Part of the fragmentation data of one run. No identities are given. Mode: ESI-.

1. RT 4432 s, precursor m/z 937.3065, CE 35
ions:
- [799.3508, 999]
- [905.4340, 36]

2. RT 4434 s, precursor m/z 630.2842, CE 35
ions:
- [272.1391, 999]
- [357.2322, 433]
- [254.1457, 214]
- [210.0617, 62]
- [612.2516, 38]
- [585.4258, 36]
- [594.2804, 31]

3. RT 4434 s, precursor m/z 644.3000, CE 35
ions:
- [272.1745, 999]
- [306.2456, 349]
- [371.3555, 270]
- [254.1729, 199]
- [608.2256, 136]
- [576.3256, 126]
- [515.0953, 77]
- [530.3984, 70]
- [625.7792, 52]
- [507.4601, 44]
- [210.1410, 40]
- [314.1002, 39]
- [485.6863, 38]
- [609.7894, 31]
- [596.6426, 31]
- [579.5433, 27]
- [598.9598, 25]
- [505.5143, 24]

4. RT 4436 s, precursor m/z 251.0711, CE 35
ions:
- [223.2020, 999]
- [207.1525, 877]
- [224.1263, 648]
- [221.9847, 580]
- [208.0962, 549]
- [179.1396, 284]
- [206.0728, 275]
- [232.8337, 178]
- [180.0486, 140]
- [174.0054, 119]
- [235.0668, 100]
- [149.1303, 94]
- [193.1049, 88]
- [197.1428, 79]
- [104.9370, 65]
- [169.0480, 65]

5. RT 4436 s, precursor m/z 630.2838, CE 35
ions:
- [272.0598, 999]
- [357.3435, 301]
- [254.0835, 108]
- [210.1335, 51]
- [612.2167, 35]
- [603.3870, 31]
- [594.5921, 23]
- [501.4426, 20]

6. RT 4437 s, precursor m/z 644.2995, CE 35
ions:
- [272.1911, 999]
- [254.1830, 276]
- [371.4310, 194]
- [514.7307, 132]
- [600.3093, 118]
- [598.0507, 103]
- [306.0884, 93]
- [608.5173, 86]
- [463.3726, 71]
- [576.2036, 70]
- [392.2751, 70]
- [607.8501, 62]
- [526.4195, 57]
- [635.2724, 51]
- [508.1293, 40]
- [319.2478, 38]
- [442.2715, 36]
- [445.1165, 34]

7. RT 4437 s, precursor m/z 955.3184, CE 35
ions:
- [803.3712, 999]
- [817.3068, 157]
- [910.3738, 85]
- [937.4034, 63]
- [683.1658, 40]
- [793.8373, 34]
- [911.7182, 29]
- [816.3045, 28]
- [908.5073, 26]
- [268.1038, 22]
- [623.5069, 21]

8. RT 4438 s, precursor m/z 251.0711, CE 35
ions:
- [206.9866, 999]
- [223.2040, 768]
- [221.9957, 665]
- [208.0462, 652]
- [179.1332, 566]
- [209.1140, 273]
- [233.2962, 141]
- [96.8566, 138]
- [236.0285, 111]
- [149.0500, 106]
- [150.8485, 103]
- [206.1207, 87]
- [111.0861, 82]
- [224.2362, 78]
- [98.9854, 62]
- [163.0006, 59]
- [182.9983, 56]

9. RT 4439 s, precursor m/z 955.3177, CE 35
ions:
- [803.3510, 999]
- [817.4073, 77]
- [937.4832, 68]
- [683.3408, 54]
- [936.4299, 31]

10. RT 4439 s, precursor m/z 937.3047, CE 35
ions:
- [799.4074, 999]

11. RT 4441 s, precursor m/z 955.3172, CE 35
ions:
- [803.3480, 999]
- [817.4285, 48]
- [937.3456, 25]
- [865.9210, 25]
- [532.2034, 21]

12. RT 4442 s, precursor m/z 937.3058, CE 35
ions:
- [799.2922, 999]

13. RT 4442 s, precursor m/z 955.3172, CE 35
ions:
- [804.2725, 999]
- [803.4882, 281]
- [818.4432, 88]
- [938.5670, 81]
- [842.6412, 20]

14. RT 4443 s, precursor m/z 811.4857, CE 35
ions:
- [793.1442, 999]
- [775.3489, 984]
- [673.3242, 919]
- [421.1683, 718]
- [748.4693, 711]
- [330.2501, 621]
- [487.4711, 614]
- [578.4846, 584]
- [765.0833, 526]
- [746.2933, 498]
- [681.0325, 464]
- [710.6532, 317]
- [780.9249, 298]
- [335.3035, 295]
- [796.6102, 288]
- [475.4122, 224]
- [749.2231, 215]
- [718.8241, 167]

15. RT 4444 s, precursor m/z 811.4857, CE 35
ions:
- [454.1860, 999]
- [482.1490, 765]
- [752.9532, 730]
- [798.3157, 673]
- [746.0490, 547]
- [670.2370, 438]
- [639.3327, 419]
- [768.4619, 398]
- [769.6491, 367]
- [431.2231, 355]
- [690.7099, 332]
- [306.2316, 329]
- [355.3625, 320]
- [783.8188, 288]
- [767.4890, 285]
- [730.4476, 264]
- [749.9118, 247]
- [780.3406, 245]

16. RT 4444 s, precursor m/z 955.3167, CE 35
ions:
- [804.2710, 999]
- [803.2574, 315]
- [937.9080, 51]
- [683.4937, 31]
- [818.4888, 30]
- [933.5392, 30]
- [938.7761, 24]
- [680.7387, 21]
- [647.2126, 20]

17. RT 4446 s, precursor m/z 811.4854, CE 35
ions:
- [330.3512, 999]
- [775.0316, 771]
- [673.3490, 648]
- [630.3383, 597]
- [481.4482, 571]
- [765.2999, 498]
- [519.1326, 462]
- [793.3344, 451]
- [507.3688, 448]
- [776.4811, 271]
- [454.2659, 266]
- [789.8022, 243]
- [453.4639, 233]
- [539.4399, 211]
- [558.0614, 211]
- [747.7840, 203]
- [556.4702, 195]
- [767.2901, 164]

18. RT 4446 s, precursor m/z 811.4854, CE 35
ions:
- [776.0660, 999]
- [785.0778, 725]
- [668.2127, 629]
- [482.4546, 565]
- [794.6918, 508]
- [729.8353, 348]
- [732.5292, 331]
- [687.2214, 320]
- [765.5955, 306]
- [748.8715, 296]
- [790.0925, 288]
- [762.6437, 284]
- [556.2814, 256]
- [626.1433, 250]
- [396.1519, 231]
- [463.2241, 222]
- [446.2855, 220]
- [770.1016, 213]

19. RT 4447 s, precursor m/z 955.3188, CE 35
ions:
- [804.3672, 999]
- [803.3141, 226]
- [818.3459, 38]
- [913.4965, 31]
- [532.4398, 28]
- [817.3128, 23]
- [693.5841, 22]
- [926.5719, 21]

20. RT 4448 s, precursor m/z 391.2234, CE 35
ions:
- [304.2147, 999]
- [272.2667, 881]
- [330.2575, 790]
- [315.3732, 787]
- [298.3431, 772]
- [261.2958, 400]
- [359.3103, 367]
- [278.3023, 280]
- [345.2104, 243]
- [287.1715, 237]
- [331.2989, 216]
- [373.3908, 173]
- [374.4118, 149]
- [246.2129, 129]
- [322.3575, 121]
- [178.1022, 113]
- [332.3350, 112]
- [255.2787, 89]

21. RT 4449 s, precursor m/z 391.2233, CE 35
ions:
- [304.3166, 999]
- [315.2028, 724]
- [298.3311, 643]
- [272.2636, 621]
- [330.2412, 559]
- [261.0875, 330]
- [347.2606, 326]
- [287.1701, 286]
- [246.2423, 247]
- [345.2034, 245]
- [359.2698, 208]
- [278.2849, 202]
- [374.2814, 188]
- [178.0837, 161]
- [373.2417, 132]
- [331.2987, 119]
- [322.2754, 92]
- [342.2707, 91]

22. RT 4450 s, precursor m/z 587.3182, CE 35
ions:
- [405.3516, 999]
- [522.6672, 473]
- [371.3628, 431]
- [543.3724, 382]
- [541.1418, 352]
- [551.1312, 343]
- [473.2144, 294]
- [544.2214, 247]
- [231.0279, 223]
- [524.3192, 206]
- [551.9061, 174]
- [507.5802, 154]
- [491.3290, 151]
- [463.1730, 128]
- [347.1166, 108]
- [467.1870, 81]
- [213.0072, 78]
- [569.4940, 75]

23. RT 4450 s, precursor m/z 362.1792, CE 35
ions:
- [328.2535, 999]
- [329.3020, 858]
- [316.3386, 758]
- [330.3708, 669]
- [318.3878, 593]
- [344.3798, 583]
- [266.2318, 498]
- [343.3472, 360]
- [144.1213, 234]
- [319.3453, 215]
- [171.9429, 200]
- [273.1893, 165]
- [285.2577, 149]
- [284.1619, 148]
- [274.2327, 143]
- [345.2760, 131]
- [310.1970, 127]
- [320.2523, 94]

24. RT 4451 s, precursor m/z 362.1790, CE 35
ions:
- [328.3152, 999]
- [316.2863, 999]
- [329.3181, 886]
- [318.2593, 794]
- [330.3438, 673]
- [143.9571, 419]
- [284.2808, 399]
- [319.3613, 343]
- [344.3441, 281]
- [285.2471, 276]
- [274.2247, 269]
- [302.3286, 240]
- [273.2130, 233]
- [286.3273, 192]
- [272.1648, 168]
- [243.1501, 141]
- [261.9889, 121]
- [261.1306, 118]

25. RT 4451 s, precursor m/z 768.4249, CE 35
ions:
- [722.4610, 999]
- [736.0880, 709]
- [615.3597, 636]
- [746.1262, 613]
- [672.7018, 405]
- [667.1351, 371]
- [616.1228, 305]
- [420.6807, 295]
- [405.2846, 293]
- [732.2212, 291]
- [378.4625, 270]
- [566.5916, 251]
- [437.2131, 232]
- [724.4861, 227]
- [680.5617, 203]
- [650.0815, 166]
- [510.5493, 153]
- [651.9240, 151]

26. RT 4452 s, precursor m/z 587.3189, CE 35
ions:
- [453.3043, 999]
- [543.1893, 839]
- [551.8331, 794]
- [509.3130, 729]
- [541.5014, 572]
- [513.5383, 511]
- [405.4389, 507]
- [503.1649, 498]
- [269.1844, 488]
- [524.3640, 376]
- [270.2431, 369]
- [515.7248, 311]
- [189.1922, 290]
- [247.1619, 286]
- [257.1443, 248]
- [423.9739, 242]
- [344.9269, 206]
- [223.9308, 196]

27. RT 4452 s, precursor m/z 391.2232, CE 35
ions:
- [304.3005, 999]
- [272.2437, 957]
- [298.1835, 788]
- [315.3063, 777]
- [330.3058, 584]
- [287.1958, 496]
- [359.2689, 451]
- [261.2451, 309]
- [278.2105, 284]
- [347.3377, 260]
- [345.2017, 255]
- [246.2328, 241]
- [178.0196, 230]
- [373.3099, 181]
- [331.3942, 179]
- [322.1194, 163]
- [374.0724, 151]
- [255.2131, 133]

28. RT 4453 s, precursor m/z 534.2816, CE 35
ions:
- [490.3186, 999]
- [488.3216, 930]
- [496.1133, 884]
- [497.7764, 735]
- [498.9601, 516]
- [516.5357, 477]
- [424.4951, 403]
- [446.0872, 388]
- [356.1073, 336]
- [500.0426, 270]
- [405.1390, 230]
- [437.3616, 217]
- [480.2941, 202]
- [351.0989, 202]
- [388.3660, 195]
- [463.0730, 187]
- [243.1552, 182]
- [237.9062, 171]

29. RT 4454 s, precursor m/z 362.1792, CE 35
ions:
- [328.2805, 999]
- [316.3665, 628]
- [329.3038, 323]
- [319.3444, 293]
- [302.2737, 285]
- [284.3157, 263]
- [344.3629, 245]
- [343.3304, 214]
- [318.3058, 203]
- [330.3239, 174]
- [266.2704, 170]
- [223.0871, 137]
- [143.9456, 132]
- [285.3325, 130]
- [172.1619, 126]
- [274.2411, 125]
- [196.0792, 98]
- [220.2083, 91]

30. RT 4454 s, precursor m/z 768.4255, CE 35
ions:
- [724.0983, 999]
- [586.3764, 830]
- [690.9415, 667]
- [694.5548, 643]
- [413.3115, 578]
- [624.9590, 574]
- [695.5834, 574]
- [559.2021, 417]
- [612.2931, 361]
- [704.2031, 355]
- [733.8263, 321]
- [571.3820, 320]
- [290.3005, 316]
- [681.6824, 279]
- [704.9476, 273]
- [476.1248, 196]
- [735.9813, 196]
- [605.5931, 190]

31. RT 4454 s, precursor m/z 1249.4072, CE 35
ions:
- [1111.2413, 999]
- [1085.3743, 996]
- [947.3585, 450]
- [991.3539, 298]
- [1083.3979, 197]
- [1125.4437, 171]
- [973.4430, 139]
- [1079.3820, 131]
- [1205.4535, 116]
- [1217.4099, 78]
- [1093.3901, 78]
- [783.4507, 76]
- [929.3982, 74]
- [990.5043, 73]
- [827.1593, 71]
- [853.2860, 66]
- [1111.9504, 64]
- [921.3167, 57]

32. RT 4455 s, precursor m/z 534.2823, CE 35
ions:
- [498.1678, 999]
- [515.8493, 732]
- [397.3711, 650]
- [488.3478, 623]
- [490.3632, 485]
- [413.2424, 370]
- [382.3807, 321]
- [405.4390, 290]
- [353.3063, 264]
- [489.5292, 225]
- [466.5576, 218]
- [512.1594, 202]
- [503.4245, 189]
- [499.3132, 164]
- [475.2823, 140]
- [406.2212, 133]
- [259.1426, 126]
- [500.4120, 123]

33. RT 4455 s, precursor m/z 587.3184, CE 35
ions:
- [543.5814, 999]
- [269.2387, 856]
- [257.0378, 545]
- [569.2406, 484]
- [432.3816, 458]
- [330.2490, 411]
- [473.5009, 408]
- [533.4556, 399]
- [549.4615, 372]
- [374.3176, 367]
- [545.0112, 299]
- [371.1509, 294]
- [484.9406, 241]
- [456.4954, 238]
- [527.4188, 232]
- [523.6224, 213]
- [525.1431, 211]
- [469.3377, 209]

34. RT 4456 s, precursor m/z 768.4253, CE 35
ions:
- [293.2595, 999]
- [724.6535, 460]
- [733.7440, 448]
- [639.6088, 448]
- [750.6125, 445]
- [494.3279, 391]
- [683.8222, 370]
- [421.4583, 302]
- [479.8939, 298]
- [364.3248, 273]
- [438.1185, 200]
- [525.5410, 190]
- [359.9090, 176]
- [526.3848, 170]
- [603.7006, 165]
- [726.7004, 165]
- [681.2680, 160]
- [716.4019, 157]

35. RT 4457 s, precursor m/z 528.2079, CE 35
ions:
- [441.3348, 999]
- [373.1898, 877]
- [386.8651, 633]
- [443.1959, 525]
- [511.5794, 413]
- [447.0585, 398]
- [193.0926, 333]
- [329.3017, 255]
- [496.2165, 250]
- [494.3685, 247]
- [374.3494, 239]
- [341.1555, 236]
- [297.3321, 213]
- [484.5727, 196]
- [312.3140, 190]
- [340.2006, 173]
- [510.5219, 157]
- [270.1813, 156]

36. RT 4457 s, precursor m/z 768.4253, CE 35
ions:
- [751.3842, 999]
- [725.2082, 387]
- [739.4856, 354]
- [577.3940, 265]
- [305.2854, 263]
- [586.3718, 249]
- [630.8231, 235]
- [393.3570, 230]
- [630.1671, 214]
- [622.3777, 209]
- [647.9109, 171]
- [632.7662, 160]
- [602.4189, 154]
- [616.0915, 135]
- [719.4808, 132]
- [309.2979, 114]
- [606.5132, 113]
- [595.6442, 109]

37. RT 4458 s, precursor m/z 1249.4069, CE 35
ions:
- [1085.3606, 999]
- [1111.4749, 947]
- [1083.4148, 319]
- [947.4478, 291]
- [991.2969, 276]
- [1125.5751, 198]
- [921.2870, 159]
- [1110.5779, 155]
- [1217.3663, 138]
- [1129.3009, 104]
- [1079.2494, 100]
- [1093.4434, 97]
- [959.4191, 90]
- [929.2601, 80]
- [973.3909, 79]
- [965.3931, 77]
- [919.5066, 76]
- [783.3569, 75]

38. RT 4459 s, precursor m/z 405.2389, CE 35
ions:
- [329.2538, 999]
- [361.2779, 737]
- [318.2152, 320]
- [286.2196, 284]
- [260.1991, 190]
- [192.1369, 98]
- [373.3513, 88]
- [270.3060, 83]
- [359.2929, 78]
- [319.3199, 51]
- [344.2513, 51]
- [345.2185, 47]
- [290.2985, 46]
- [330.3603, 39]
- [287.3100, 38]
- [301.8149, 37]
- [246.1654, 31]
- [258.2860, 30]

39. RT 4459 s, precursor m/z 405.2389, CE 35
ions:
- [330.2546, 999]
- [329.2783, 854]
- [362.3440, 767]
- [361.2995, 587]
- [318.3181, 386]
- [319.2897, 332]
- [287.3253, 310]
- [286.1531, 269]
- [302.2760, 176]
- [261.3286, 152]
- [303.3592, 121]
- [192.0428, 105]
- [345.3683, 104]
- [320.3721, 89]
- [271.2724, 88]
- [270.2657, 86]
- [373.2650, 73]
- [346.3694, 72]

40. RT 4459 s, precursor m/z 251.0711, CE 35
ions:
- [223.1481, 999]
- [207.1957, 897]
- [222.1588, 848]
- [207.9983, 807]
- [97.0275, 203]
- [232.1908, 178]
- [180.8569, 172]
- [205.8112, 146]
- [149.0101, 141]
- [195.0387, 78]
- [210.0290, 54]
- [233.0962, 44]
- [224.1555, 43]

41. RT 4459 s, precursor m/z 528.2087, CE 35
ions:
- [465.1035, 999]
- [496.4383, 919]
- [441.3064, 882]
- [510.4914, 697]
- [491.7272, 440]
- [370.6721, 413]
- [328.1780, 411]
- [373.0150, 390]
- [174.8496, 327]
- [483.2653, 316]
- [432.2022, 298]
- [281.1885, 280]
- [274.7072, 236]
- [396.2360, 210]
- [310.8959, 193]
- [399.2224, 187]
- [271.2589, 163]
- [513.0900, 151]

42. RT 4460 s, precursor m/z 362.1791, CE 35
ions:
- [329.2245, 999]
- [345.0698, 883]
- [317.3135, 430]
- [320.0812, 380]
- [208.8384, 323]
- [285.2013, 306]
- [319.1484, 304]
- [303.2506, 238]
- [267.0576, 215]
- [273.1282, 202]
- [260.0668, 197]
- [311.3214, 167]
- [234.8161, 149]
- [301.2460, 132]
- [327.1299, 119]
- [330.2723, 108]
- [276.2209, 105]
- [292.2126, 85]

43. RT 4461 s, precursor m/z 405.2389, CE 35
ions:
- [329.2677, 999]
- [361.3213, 760]
- [286.3052, 343]
- [318.3165, 284]
- [260.3062, 196]
- [302.2930, 145]
- [359.2719, 114]
- [192.1214, 90]
- [287.2738, 64]
- [319.2803, 62]
- [373.3299, 61]
- [217.2635, 57]
- [290.3359, 47]
- [292.2314, 46]
- [344.3820, 46]
- [312.3159, 46]
- [258.2854, 45]
- [275.2414, 38]

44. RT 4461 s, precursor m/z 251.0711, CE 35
ions:
- [207.2335, 999]
- [222.0672, 616]
- [223.1629, 310]
- [208.1911, 252]
- [195.1862, 199]
- [176.8836, 116]
- [180.1944, 112]
- [193.1284, 111]
- [233.0347, 83]
- [162.8907, 67]
- [165.1996, 67]
- [179.0484, 58]
- [223.9719, 55]
- [235.1187, 54]
- [182.9375, 48]
- [105.1162, 43]
- [167.1658, 42]
- [206.0166, 32]

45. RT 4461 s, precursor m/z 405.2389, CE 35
ions:
- [329.3096, 999]
- [361.3106, 776]
- [330.2947, 705]
- [362.4120, 622]
- [318.2922, 434]
- [286.2925, 394]
- [287.3102, 301]
- [319.3462, 300]
- [260.2556, 235]
- [192.0530, 158]
- [302.3244, 155]
- [345.3133, 114]
- [261.2585, 114]
- [303.3500, 91]
- [373.2531, 90]
- [374.3102, 76]
- [271.3323, 75]
- [344.1994, 68]

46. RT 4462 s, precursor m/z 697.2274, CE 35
ions:
- [501.3098, 999]
- [521.2868, 719]
- [395.2317, 244]
- [306.1436, 217]
- [653.3821, 177]
- [503.2198, 120]
- [457.2537, 117]
- [341.2593, 115]
- [489.2932, 112]
- [272.2762, 95]
- [307.0706, 85]
- [679.0829, 82]
- [613.2032, 80]
- [519.2412, 78]
- [351.1620, 68]
- [516.9984, 60]
- [551.4138, 60]
- [339.0987, 55]

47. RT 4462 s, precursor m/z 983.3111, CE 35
ions:
- [825.5255, 999]
- [914.9637, 726]
- [845.2456, 668]
- [838.3896, 654]
- [965.4875, 654]
- [741.2062, 609]
- [939.0717, 447]
- [826.9235, 420]
- [675.4049, 380]
- [897.9647, 294]
- [649.2808, 286]
- [843.4283, 257]
- [776.0114, 242]
- [833.3419, 232]
- [803.1547, 221]
- [751.4184, 212]
- [696.6324, 207]
- [951.3574, 199]

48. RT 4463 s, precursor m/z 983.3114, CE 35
ions:
- [773.3148, 999]
- [938.4000, 799]
- [965.3988, 606]
- [713.3768, 587]
- [843.9434, 582]
- [939.6617, 513]
- [845.3337, 449]
- [306.1400, 415]
- [696.4016, 393]
- [663.1282, 392]
- [963.2727, 351]
- [680.7335, 336]
- [853.1957, 328]
- [968.8134, 317]
- [523.0774, 303]
- [947.5922, 239]
- [951.2966, 222]
- [667.1147, 209]

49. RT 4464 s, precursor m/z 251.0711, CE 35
ions:
- [251.0732, 999]
- [223.1788, 134]
- [208.0966, 97]
- [207.0550, 86]
- [183.0347, 28]
- [222.0858, 27]
- [235.0079, 21]
- [224.1471, 18]
- [208.9616, 18]
- [148.9064, 16]
- [162.9585, 15]
- [194.2475, 12]
- [195.1018, 9]
- [206.0117, 8]
- [179.0222, 7]
- [82.0076, 5]

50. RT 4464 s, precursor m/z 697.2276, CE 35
ions:
- [501.2220, 999]
- [521.3064, 798]
- [395.2864, 229]
- [306.0821, 150]
- [551.3711, 107]
- [519.3482, 94]
- [323.3052, 91]
- [653.1436, 91]
- [503.3097, 82]
- [341.2743, 79]
- [679.3521, 70]
- [457.3071, 68]
- [311.0840, 65]
- [351.2872, 60]
- [297.2388, 56]
- [355.2191, 56]
- [339.2668, 48]
- [678.7331, 45]

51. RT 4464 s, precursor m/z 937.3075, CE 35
ions:
- [817.1885, 999]
- [625.2705, 587]
- [773.2318, 346]
- [799.3608, 343]
- [679.2192, 139]
- [653.2063, 50]
- [609.3461, 49]
- [461.1370, 44]
- [487.2726, 28]
- [635.3039, 26]
- [745.3991, 26]
- [639.3433, 26]
- [515.2733, 24]

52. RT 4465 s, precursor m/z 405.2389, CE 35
ions:
- [329.3181, 999]
- [330.2832, 854]
- [361.4011, 659]
- [362.3112, 580]
- [318.2976, 413]
- [286.1979, 386]
- [319.3971, 382]
- [287.2920, 360]
- [260.2560, 226]
- [360.6996, 208]
- [302.2559, 173]
- [192.0460, 170]
- [261.2853, 132]
- [303.2495, 104]
- [373.2968, 84]
- [374.1538, 81]
- [344.2671, 77]
- [346.3422, 74]

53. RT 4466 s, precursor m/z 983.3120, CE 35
ions:
- [946.5557, 999]
- [921.4160, 807]
- [845.5087, 541]
- [589.1646, 523]
- [861.8052, 474]
- [813.6047, 462]
- [723.4689, 370]
- [657.3047, 360]
- [951.6934, 324]
- [835.2462, 277]
- [789.2682, 266]
- [760.5259, 246]
- [891.2350, 238]
- [383.3093, 220]
- [818.2175, 220]
- [937.1199, 194]
- [863.3856, 187]
- [939.4059, 186]

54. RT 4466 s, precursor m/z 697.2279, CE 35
ions:
- [501.3112, 999]
- [521.3591, 412]
- [395.2539, 190]
- [457.2841, 139]
- [551.3210, 119]
- [341.2184, 102]
- [519.2344, 93]
- [489.4279, 80]
- [653.3755, 77]
- [679.4037, 75]
- [306.2303, 70]
- [297.2395, 57]
- [503.0836, 57]
- [323.2858, 55]
- [339.2119, 51]
- [613.2503, 45]
- [256.2294, 39]
- [311.1875, 38]

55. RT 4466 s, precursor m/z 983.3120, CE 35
ions:
- [878.5667, 999]
- [939.8385, 928]
- [916.3569, 434]
- [849.3361, 306]
- [523.3848, 302]
- [530.4352, 275]
- [830.3557, 228]
- [550.5576, 227]
- [688.5390, 218]
- [847.6334, 217]
- [709.5474, 210]
- [461.4874, 183]
- [306.2319, 166]
- [937.7225, 161]
- [840.8464, 157]
- [477.2232, 150]
- [903.8234, 138]
- [966.7722, 117]

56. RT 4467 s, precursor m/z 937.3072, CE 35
ions:
- [817.1961, 999]
- [625.3441, 643]
- [773.3410, 297]
- [799.3328, 245]
- [679.3453, 125]
- [653.2354, 51]
- [609.3401, 48]
- [745.3077, 34]
- [461.2132, 31]
- [515.3199, 29]
- [487.3322, 26]
- [635.3041, 25]
- [772.6901, 25]
- [639.4455, 24]

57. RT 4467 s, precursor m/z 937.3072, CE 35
ions:
- [818.2198, 999]
- [817.2372, 928]
- [625.3328, 620]
- [626.3533, 462]
- [774.3129, 294]
- [799.3267, 285]
- [773.3396, 242]
- [800.3960, 230]
- [679.1835, 126]
- [680.2016, 115]
- [746.3423, 53]
- [461.1954, 49]
- [653.3408, 47]
- [654.2245, 45]
- [745.2286, 34]
- [772.7230, 33]
- [581.3150, 32]
- [652.6941, 31]

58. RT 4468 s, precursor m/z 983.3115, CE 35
ions:
- [966.2502, 999]
- [794.7501, 719]
- [969.1964, 353]
- [818.4658, 254]
- [342.2831, 238]
- [512.7899, 237]
- [893.0898, 170]
- [779.5461, 164]
- [417.1136, 145]
- [845.4033, 137]
- [675.3369, 134]
- [399.2080, 126]
- [951.8945, 112]
- [817.2362, 111]
- [306.3091, 97]
- [865.3971, 94]
- [936.2281, 94]
- [937.8971, 93]

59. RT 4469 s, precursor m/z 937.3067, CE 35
ions:
- [817.2004, 999]
- [625.2902, 639]
- [773.3328, 322]
- [799.3386, 189]
- [679.2058, 125]
- [653.2136, 62]
- [609.3574, 51]
- [461.2949, 42]
- [745.3341, 36]
- [639.3062, 26]
- [487.3411, 26]
- [515.3171, 26]

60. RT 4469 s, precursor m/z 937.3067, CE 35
ions:
- [817.2188, 999]
- [625.2859, 567]
- [818.2996, 507]
- [626.3305, 266]
- [773.2203, 260]
- [799.2767, 220]
- [774.2979, 165]
- [679.2574, 119]
- [800.3093, 93]
- [680.3551, 64]
- [653.1617, 39]
- [487.2313, 38]
- [515.2408, 32]
- [461.3350, 31]
- [639.2090, 31]
- [654.2196, 26]
- [609.3646, 26]
- [745.2513, 23]

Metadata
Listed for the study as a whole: Petroselinum crispum, blank sample
MS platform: LTQ-FT (Thermo Fisher Scientific)
Sample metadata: cultivar: Paramount; treatment: cultivation shelf grown; tissue: root; organism: Petroselinum crispum
Project: LC-MS analysis of parsley
